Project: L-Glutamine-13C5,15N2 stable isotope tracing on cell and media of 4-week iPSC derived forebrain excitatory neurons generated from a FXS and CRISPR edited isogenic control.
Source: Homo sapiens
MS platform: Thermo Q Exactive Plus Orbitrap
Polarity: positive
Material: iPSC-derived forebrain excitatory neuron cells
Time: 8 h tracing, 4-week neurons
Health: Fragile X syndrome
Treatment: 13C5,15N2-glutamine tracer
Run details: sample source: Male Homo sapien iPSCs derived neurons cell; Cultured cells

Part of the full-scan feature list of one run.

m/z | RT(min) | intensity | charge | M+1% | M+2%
211.144 | 3.15 | 5.3e4 | - | - | -
178.035 | 3.15 | 4.2e4 | - | - | -
123.060 | 3.18 | 8.9e5 | - | - | -
80.050 | 3.18 | 7.5e5 | - | - | -
119.061 | 3.18 | 4.7e5 | - | - | -
425.137 | 3.18 | 3.0e5 | 1 | 28 | -
237.135 | 3.18 | 2.2e5 | - | - | -
399.027 | 3.18 | 2.2e5 | - | - | -
120.048 | 3.18 | 1.7e5 | - | - | -
218.175 | 3.18 | 1.5e5 | - | - | -
133.097 | 3.18 | 1.2e5 | - | - | -
981.277 | 3.18 | 8.5e4 | - | - | -
179.118 | 3.18 | 8.3e4 | - | - | -
150.103 | 3.18 | 7.2e4 | - | - | -
211.108 | 3.18 | 6.8e4 | - | - | -
173.092 | 3.18 | 6.0e4 | - | - | -
199.116 | 3.18 | 5.2e4 | - | - | -
326.280 | 3.18 | 5.1e4 | - | - | -
286.310 | 3.18 | 5.1e4 | - | - | -
340.393 | 3.18 | 4.8e4 | - | - | -
97.040 | 3.20 | 9.3e5 | - | - | -
164.082 | 3.20 | 8.3e5 | 1 | 8 | -
96.045 | 3.20 | 3.2e5 | - | - | -
611.160 | 3.20 | 1.2e5 | - | - | -
158.173 | 3.20 | 7.8e4 | - | - | -
269.211 | 3.20 | 5.6e4 | - | - | -
138.055 | 3.22 | 2.6e5 | - | - | -
79.042 | 3.22 | 1.9e5 | - | - | -
172.097 | 3.22 | 1.9e5 | - | - | -
220.108 | 3.22 | 1.6e5 | - | - | -
153.066 | 3.22 | 8.5e4 | - | - | -
206.067 | 3.22 | 7.1e4 | - | - | -
198.080 | 3.22 | 6.6e4 | - | - | -
288.108 | 3.22 | 6.2e4 | - | - | -
150.077 | 3.22 | 5.2e4 | - | - | -
200.165 | 3.22 | 4.6e4 | - | - | -
595.187 | 3.25 | 5.7e5 | 1 | 31 | -
174.112 | 3.25 | 2.2e5 | - | - | -
576.204 | 3.25 | 8.3e4 | - | - | -
238.107 | 3.25 | 6.0e4 | - | - | -
135.117 | 3.25 | 6.0e4 | - | - | -
220.097 | 3.25 | 5.3e4 | - | - | -
81.053 | 3.25 | 5.2e4 | - | - | -
222.122 | 3.25 | 4.9e4 | - | - | -
153.077 | 3.25 | 4.6e4 | - | - | -
170.118 | 3.27 | 3.3e5 | - | - | -
168.090 | 3.27 | 3.2e5 | - | - | -
158.081 | 3.27 | 2.9e5 | - | - | -
235.119 | 3.27 | 1.7e5 | - | - | -
550.628 | 3.27 | 1.0e5 | - | - | -
228.145 | 3.27 | 8.9e4 | - | - | -
217.010 | 3.27 | 8.9e4 | - | - | -
539.146 | 3.27 | 6.8e4 | - | - | -
98.043 | 3.27 | 6.3e4 | - | - | -
199.054 | 3.27 | 6.2e4 | - | - | -
639.150 | 3.27 | 5.4e4 | - | - | -
233.186 | 3.27 | 4.5e4 | - | - | -
140.071 | 3.30 | 1.4e5 | - | - | -
187.144 | 3.30 | 7.5e4 | - | - | -
245.150 | 3.30 | 7.1e4 | - | - | -
214.099 | 3.30 | 6.3e4 | - | - | -
184.133 | 3.30 | 5.7e4 | - | - | -
149.107 | 3.30 | 4.5e4 | - | - | -
370.140 | 3.32 | 4.4e5 | - | - | -
277.118 | 3.32 | 3.3e5 | - | - | -
205.064 | 3.32 | 1.8e5 | - | - | -
150.091 | 3.32 | 6.8e4 | - | - | -
144.066 | 3.34 | 4.1e5 | - | - | -
139.098 | 3.34 | 2.9e5 | - | - | -
166.050 | 3.34 | 2.1e5 | - | - | -
128.107 | 3.34 | 1.8e5 | - | - | -
290.102 | 3.34 | 1.3e5 | - | - | -
405.199 | 3.34 | 6.9e4 | - | - | -
231.134 | 3.34 | 5.4e4 | - | - | -
171.121 | 3.34 | 4.9e4 | - | - | -
439.209 | 3.34 | 4.6e4 | - | - | -
148.097 | 3.37 | 3.7e5 | - | - | -
124.112 | 3.37 | 1.1e5 | - | - | -
982.275 | 3.37 | 7.5e4 | 1 | 83 | -
70.049 | 3.37 | 5.8e4 | - | - | -
164.093 | 3.37 | 4.9e4 | - | - | -
147.084 | 3.37 | 4.8e4 | - | - | -
182.118 | 3.37 | 4.5e4 | - | - | -
126.066 | 3.39 | 7.7e5 | - | - | -
130.086 | 3.39 | 4.0e5 | - | - | -
259.108 | 3.39 | 7.8e4 | - | - | -
108.056 | 3.39 | 7.2e4 | - | - | -
129.074 | 3.39 | 6.2e4 | - | - | -
371.143 | 3.42 | 1.1e5 | - | - | -
250.093 | 3.42 | 7.5e4 | - | - | -
438.206 | 3.44 | 1.2e5 | - | - | -
316.175 | 3.44 | 7.3e4 | - | - | -
264.093 | 3.44 | 4.4e4 | - | - | -
224.038 | 3.47 | 3.6e5 | - | - | -
197.103 | 3.47 | 1.6e5 | - | - | -
165.102 | 3.47 | 9.5e4 | - | - | -
185.129 | 3.47 | 6.3e4 | - | - | -
278.122 | 3.47 | 5.5e4 | - | - | -
136.112 | 3.47 | 5.3e4 | - | - | -
189.123 | 3.47 | 4.9e4 | - | - | -
166.975 | 3.47 | 4.8e4 | - | - | -
151.123 | 3.47 | 4.7e4 | - | - | -
119.090 | 3.47 | 4.3e4 | - | - | -
103.131 | 3.47 | 3.7e4 | - | - | -
211.144 | 3.49 | 4.1e4 | - | - | -
551.631 | 3.49 | 4.1e4 | - | - | -
128.954 | 3.51 | 7.1e5 | - | - | -
246.170 | 3.51 | 1.5e5 | - | - | -
232.118 | 3.51 | 1.2e5 | - | - | -
537.167 | 3.51 | 9.0e4 | - | - | -
260.103 | 3.51 | 5.8e4 | - | - | -
165.077 | 3.51 | 4.6e4 | - | - | -
125.038 | 3.51 | 4.2e4 | - | - | -
162.103 | 3.51 | 4.2e4 | - | - | -
319.074 | 3.51 | 4.0e4 | - | - | -
204.123 | 3.54 | 1.2e5 | - | - | -
154.050 | 3.54 | 1.1e5 | - | - | -
175.098 | 3.54 | 6.9e4 | - | - | -
150.103 | 3.54 | 5.7e4 | - | - | -
297.000 | 3.54 | 5.7e4 | - | - | -
215.158 | 3.54 | 4.5e4 | - | - | -
531.407 | 3.54 | 4.4e4 | - | - | -
204.102 | 3.54 | 4.2e4 | - | - | -
225.196 | 3.54 | 3.9e4 | - | - | -
144.927 | 3.56 | 2.1e5 | - | - | -
225.123 | 3.56 | 5.5e4 | - | - | -
81.070 | 3.56 | 3.4e4 | - | - | -
139.050 | 3.59 | 5.6e5 | 1 | 9 | -
268.118 | 3.59 | 3.1e5 | 1 | 15 | -
220.118 | 3.59 | 2.5e5 | - | - | -
156.102 | 3.59 | 1.6e5 | - | - | -
208.060 | 3.59 | 9.4e4 | - | - | -
170.096 | 3.59 | 8.7e4 | - | - | -
266.080 | 3.59 | 8.3e4 | - | - | -
206.093 | 3.59 | 7.6e4 | - | - | -
171.076 | 3.59 | 5.5e4 | - | - | -
322.118 | 3.59 | 4.9e4 | - | - | -
371.101 | 3.59 | 4.1e4 | - | - | -
121.040 | 3.61 | 9.1e5 | 1 | 7 | -
143.082 | 3.61 | 5.1e5 | - | - | -
257.103 | 3.61 | 1.1e5 | - | - | -
226.180 | 3.61 | 5.0e4 | - | - | -
85.040 | 3.61 | 3.3e4 | - | - | -
134.081 | 3.64 | 2.0e5 | - | - | -
141.102 | 3.64 | 1.5e5 | - | - | -
279.101 | 3.64 | 1.1e5 | - | - | -
208.133 | 3.64 | 9.4e4 | - | - | -
83.050 | 3.64 | 6.0e4 | - | - | -
197.092 | 3.64 | 5.9e4 | - | - | -
93.045 | 3.64 | 5.7e4 | - | - | -
560.470 | 3.64 | 4.7e4 | - | - | -
135.117 | 3.64 | 4.3e4 | - | - | -
212.106 | 3.64 | 4.3e4 | - | - | -
142.098 | 3.66 | 5.5e4 | - | - | -
236.073 | 3.66 | 5.3e4 | - | - | -
221.074 | 3.66 | 4.1e4 | - | - | -
100.022 | 3.68 | 6.7e5 | - | - | -
106.087 | 3.68 | 2.3e5 | - | - | -
202.107 | 3.68 | 2.1e5 | - | - | -
271.075 | 3.68 | 1.7e5 | - | - | -
134.060 | 3.68 | 5.3e4 | - | - | -
184.133 | 3.68 | 5.1e4 | - | - | -
200.165 | 3.68 | 4.4e4 | - | - | -
124.040 | 3.71 | 1.1e5 | - | - | -
134.071 | 3.71 | 8.5e4 | - | - | -
186.222 | 3.71 | 5.7e4 | - | - | -
284.961 | 3.71 | 4.5e4 | - | - | -
532.439 | 3.71 | 4.2e4 | - | - | -
150.048 | 3.73 | 2.7e5 | - | - | -
152.071 | 3.73 | 2.6e5 | - | - | -
175.054 | 3.73 | 1.0e5 | - | - | -
150.046 | 3.73 | 1.0e5 | - | - | -
120.056 | 3.73 | 9.3e4 | - | - | -
340.394 | 3.73 | 7.2e4 | - | - | -
189.991 | 3.73 | 7.1e4 | - | - | -
242.284 | 3.73 | 5.6e4 | - | - | -
168.946 | 3.73 | 5.5e4 | - | - | -
84.056 | 3.73 | 5.4e4 | - | - | -
209.128 | 3.73 | 5.0e4 | - | - | -
104.037 | 3.73 | 4.8e4 | - | - | -
103.132 | 3.73 | 4.5e4 | - | - | -
117.066 | 3.73 | 4.4e4 | - | - | -
227.139 | 3.73 | 4.2e4 | - | - | -
158.165 | 3.76 | 8.5e4 | - | - | -
191.179 | 3.76 | 6.7e4 | - | - | -
223.075 | 3.76 | 6.7e4 | - | - | -
343.306 | 3.76 | 6.7e4 | - | - | -
238.107 | 3.76 | 6.2e4 | - | - | -
226.118 | 3.76 | 5.9e4 | - | - | -
180.113 | 3.76 | 5.7e4 | - | - | -
87.056 | 3.76 | 4.7e4 | - | - | -
194.081 | 3.76 | 4.6e4 | - | - | -
910.255 | 3.76 | 4.4e4 | - | - | -
168.058 | 3.78 | 3.9e5 | - | - | -
176.092 | 3.78 | 3.8e5 | - | - | -
267.064 | 3.78 | 2.1e5 | - | - | -
168.056 | 3.78 | 1.4e5 | - | - | -
212.033 | 3.78 | 8.8e4 | - | - | -
182.081 | 3.78 | 8.2e4 | - | - | -
150.035 | 3.78 | 7.1e4 | - | - | -
175.123 | 3.78 | 5.1e4 | - | - | -
139.123 | 3.80 | 9.1e5 | - | - | -
267.047 | 3.80 | 4.2e5 | - | - | -
74.072 | 3.80 | 1.0e5 | - | - | -
289.029 | 3.80 | 8.6e4 | - | - | -
115.070 | 3.80 | 7.7e4 | - | - | -
165.114 | 3.80 | 6.2e4 | - | - | -
182.118 | 3.80 | 6.0e4 | - | - | -
161.108 | 3.80 | 5.5e4 | - | - | -
213.094 | 3.80 | 4.3e4 | - | - | -
94.066 | 3.83 | 7.1e5 | - | - | -
186.076 | 3.83 | 4.0e5 | - | - | -
169.063 | 3.83 | 2.4e5 | - | - | -
191.081 | 3.83 | 2.0e5 | - | - | -
148.039 | 3.83 | 9.8e4 | - | - | -
289.046 | 3.83 | 9.0e4 | - | - | -
170.129 | 3.83 | 6.0e4 | - | - | -
177.102 | 3.83 | 5.5e4 | - | - | -
91.095 | 3.83 | 5.3e4 | - | - | -
178.098 | 3.83 | 5.0e4 | - | - | -
154.134 | 3.83 | 4.5e4 | - | - | -
123.117 | 3.83 | 4.3e4 | - | - | -
171.109 | 3.83 | 3.7e4 | - | - | -
139.087 | 3.85 | 3.2e5 | - | - | -
151.052 | 3.85 | 2.5e5 | - | - | -
248.092 | 3.85 | 1.1e5 | - | - | -
235.080 | 3.85 | 1.0e5 | - | - | -
311.028 | 3.85 | 9.7e4 | - | - | -
106.065 | 3.85 | 9.2e4 | - | - | -
215.139 | 3.85 | 8.4e4 | - | - | -
239.070 | 3.85 | 6.6e4 | - | - | -
175.119 | 3.85 | 6.0e4 | - | - | -
136.112 | 3.85 | 5.4e4 | - | - | -
199.123 | 3.85 | 4.4e4 | - | - | -
113.071 | 3.88 | 6.0e5 | - | - | -
150.060 | 3.88 | 3.0e5 | - | - | -
377.145 | 3.88 | 1.3e5 | - | - | -
195.113 | 3.88 | 9.3e4 | - | - | -
663.453 | 3.88 | 9.0e4 | - | - | -
150.077 | 3.88 | 8.4e4 | - | - | -
209.092 | 3.88 | 7.3e4 | - | - | -
159.100 | 3.88 | 7.0e4 | - | - | -
178.086 | 3.88 | 6.7e4 | - | - | -
290.269 | 3.88 | 5.7e4 | - | - | -
150.115 | 3.88 | 5.2e4 | - | - | -
150.128 | 3.88 | 4.8e4 | - | - | -
97.085 | 3.88 | 4.8e4 | - | - | -
162.055 | 3.90 | 2.3e5 | - | - | -
165.066 | 3.90 | 1.6e5 | - | - | -
132.056 | 3.90 | 9.2e4 | - | - | -
980.276 | 3.90 | 9.0e4 | - | - | -
168.077 | 3.90 | 8.4e4 | - | - | -
309.227 | 3.90 | 6.6e4 | - | - | -
209.102 | 3.90 | 5.8e4 | - | - | -
150.103 | 3.90 | 5.2e4 | - | - | -
226.180 | 3.90 | 5.1e4 | - | - | -
188.092 | 3.93 | 4.5e5 | 1 | 12 | -
127.050 | 3.93 | 1.6e5 | - | - | -
148.087 | 3.93 | 9.6e4 | - | - | -
261.121 | 3.93 | 7.7e4 | - | - | -
163.112 | 3.93 | 6.4e4 | - | - | -
166.123 | 3.93 | 5.9e4 | - | - | -
189.123 | 3.93 | 5.8e4 | - | - | -
192.138 | 3.93 | 5.1e4 | - | - | -
129.074 | 3.93 | 4.5e4 | - | - | -
538.162 | 3.95 | 4.6e4 | - | - | -
214.253 | 3.95 | 4.1e4 | - | - | -
143.154 | 3.97 | 4.3e5 | 1 | 10 | -
232.154 | 3.97 | 3.4e5 | - | - | -
89.108 | 3.97 | 1.1e5 | - | - | -
140.126 | 3.97 | 9.4e4 | - | - | -
151.116 | 3.97 | 6.3e4 | - | - | -
147.085 | 3.97 | 5.6e4 | - | - | -
284.961 | 3.97 | 4.9e4 | - | - | -
119.090 | 3.97 | 4.5e4 | - | - | -
170.093 | 3.97 | 4.4e4 | - | - | -
417.377 | 3.97 | 4.2e4 | - | - | -
212.164 | 3.97 | 3.9e4 | - | - | -
251.160 | 4.00 | 4.0e5 | 1 | 16 | -
129.055 | 4.00 | 7.5e4 | - | - | -
116.127 | 4.00 | 6.2e4 | - | - | -
204.102 | 4.00 | 4.5e4 | - | - | -
982.275 | 4.02 | 6.4e4 | - | - | -
432.119 | 4.02 | 4.2e4 | - | - | -
150.113 | 4.05 | 7.8e5 | - | - | -
336.109 | 4.05 | 6.9e5 | - | - | -
331.129 | 4.05 | 4.0e5 | 1 | 20 | -
357.088 | 4.05 | 6.3e4 | - | - | -
234.918 | 4.05 | 6.1e4 | - | - | -
277.062 | 4.05 | 6.0e4 | - | - | -
206.067 | 4.05 | 5.6e4 | - | - | -
181.108 | 4.07 | 2.7e5 | - | - | -
182.093 | 4.07 | 6.7e4 | - | - | -
234.149 | 4.07 | 5.7e4 | - | - | -
159.157 | 4.07 | 4.8e4 | - | - | -
379.069 | 4.09 | 6.9e4 | - | - | -
152.107 | 4.09 | 6.2e4 | - | - | -
87.045 | 4.09 | 4.4e4 | - | - | -
97.992 | 4.09 | 3.6e4 | - | - | -
337.111 | 4.12 | 7.8e4 | - | - | -
124.041 | 4.12 | 4.9e4 | - | - | -
216.159 | 4.14 | 9.5e4 | - | - | -
183.088 | 4.14 | 7.7e4 | - | - | -
286.958 | 4.14 | 4.8e4 | - | - | -
337.101 | 4.17 | 1.6e5 | - | - | -
326.280 | 4.19 | 7.3e4 | - | - | -
454.164 | 4.19 | 6.3e4 | - | - | -
209.060 | 4.19 | 4.7e4 | - | - | -
162.112 | 4.19 | 3.9e4 | - | - | -
291.116 | 4.22 | 6.8e4 | - | - | -
87.056 | 4.22 | 6.0e4 | - | - | -
105.111 | 4.22 | 4.7e4 | - | - | -
209.165 | 4.22 | 4.6e4 | - | - | -
410.138 | 4.24 | 2.8e5 | 1 | 22 | -
228.087 | 4.24 | 2.8e5 | - | - | -
327.106 | 4.24 | 7.3e4 | - | - | -
308.170 | 4.24 | 7.1e4 | - | - | -
207.113 | 4.24 | 4.8e4 | - | - | -
295.033 | 4.26 | 2.8e5 | - | - | -
416.373 | 4.26 | 1.8e5 | - | - | -
134.027 | 4.26 | 1.7e5 | - | - | -
272.121 | 4.26 | 1.3e5 | - | - | -
212.085 | 4.26 | 6.4e4 | - | - | -
226.180 | 4.26 | 5.9e4 | - | - | -
284.961 | 4.26 | 5.6e4 | - | - | -
273.051 | 4.29 | 7.5e5 | 1 | 10 | -
402.126 | 4.29 | 2.8e5 | - | - | -
313.129 | 4.29 | 1.8e5 | - | - | -
305.106 | 4.29 | 1.6e5 | - | - | -
156.066 | 4.29 | 9.2e4 | - | - | -
172.112 | 4.29 | 8.3e4 | - | - | -
311.007 | 4.29 | 7.4e4 | - | - | -
76.281 | 4.29 | 7.2e4 | - | - | -
484.139 | 4.29 | 6.8e4 | - | - | -
210.113 | 4.29 | 6.3e4 | - | - | -
204.102 | 4.29 | 6.2e4 | - | - | -
335.026 | 4.29 | 6.0e4 | - | - | -
240.142 | 4.29 | 5.5e4 | - | - | -
197.092 | 4.29 | 5.3e4 | - | - | -
307.131 | 4.31 | 4.0e5 | - | - | -
305.110 | 4.31 | 2.1e5 | - | - | -
482.215 | 4.31 | 1.6e5 | - | - | -
296.127 | 4.31 | 8.5e4 | - | - | -
167.154 | 4.31 | 8.3e4 | - | - | -
258.074 | 4.31 | 7.9e4 | - | - | -
501.132 | 4.31 | 7.9e4 | - | - | -
560.470 | 4.31 | 5.5e4 | - | - | -
238.071 | 4.31 | 5.3e4 | - | - | -
215.103 | 4.31 | 5.3e4 | - | - | -
523.114 | 4.34 | 1.2e5 | - | - | -
503.193 | 4.34 | 1.1e5 | - | - | -
212.055 | 4.34 | 1.0e5 | - | - | -
545.095 | 4.34 | 9.9e4 | - | - | -
132.066 | 4.34 | 9.5e4 | - | - | -
289.025 | 4.34 | 9.2e4 | - | - | -
76.076 | 4.34 | 8.7e4 | - | - | -
526.233 | 4.34 | 8.6e4 | - | - | -
128.144 | 4.34 | 6.8e4 | - | - | -
170.129 | 4.34 | 6.7e4 | - | - | -
156.150 | 4.34 | 6.6e4 | - | - | -
168.077 | 4.34 | 5.9e4 | - | - | -
340.393 | 4.34 | 5.6e4 | - | - | -
252.067 | 4.34 | 5.6e4 | - | - | -
208.170 | 4.34 | 4.9e4 | - | - | -
210.197 | 4.36 | 3.0e5 | - | - | -
220.097 | 4.36 | 1.2e5 | - | - | -
149.092 | 4.36 | 7.6e4 | - | - | -
583.051 | 4.36 | 7.6e4 | - | - | -
292.139 | 4.36 | 6.8e4 | - | - | -
162.091 | 4.36 | 6.6e4 | - | - | -
129.055 | 4.36 | 5.9e4 | - | - | -
243.041 | 4.36 | 5.8e4 | - | - | -
96.081 | 4.38 | 6.5e5 | - | - | -
166.050 | 4.38 | 5.5e5 | - | - | -
88.113 | 4.38 | 3.8e5 | - | - | -
261.135 | 4.38 | 2.6e5 | - | - | -
148.039 | 4.38 | 2.3e5 | - | - | -
189.066 | 4.38 | 2.1e5 | - | - | -
134.118 | 4.38 | 1.6e5 | - | - | -
567.078 | 4.38 | 1.5e5 | - | - | -
180.138 | 4.38 | 1.4e5 | - | - | -
264.144 | 4.38 | 1.2e5 | - | - | -
506.121 | 4.38 | 9.1e4 | - | - | -
131.082 | 4.38 | 9.1e4 | - | - | -
291.101 | 4.38 | 7.5e4 | - | - | -
265.023 | 4.38 | 7.5e4 | - | - | -
514.144 | 4.38 | 6.7e4 | - | - | -
243.124 | 4.38 | 6.1e4 | - | - | -
184.097 | 4.41 | 8.4e5 | 1 | 13 | -
481.211 | 4.41 | 6.0e5 | - | - | -
267.174 | 4.41 | 5.0e5 | - | - | -
90.055 | 4.41 | 5.0e5 | - | - | -
252.090 | 4.41 | 1.4e5 | - | - | -
159.092 | 4.41 | 1.3e5 | - | - | -
287.114 | 4.41 | 1.3e5 | - | - | -
369.149 | 4.41 | 1.1e5 | - | - | -
398.232 | 4.41 | 1.1e5 | - | - | -
221.092 | 4.41 | 1.1e5 | - | - | -
232.108 | 4.41 | 9.2e4 | - | - | -
200.237 | 4.41 | 8.0e4 | - | - | -
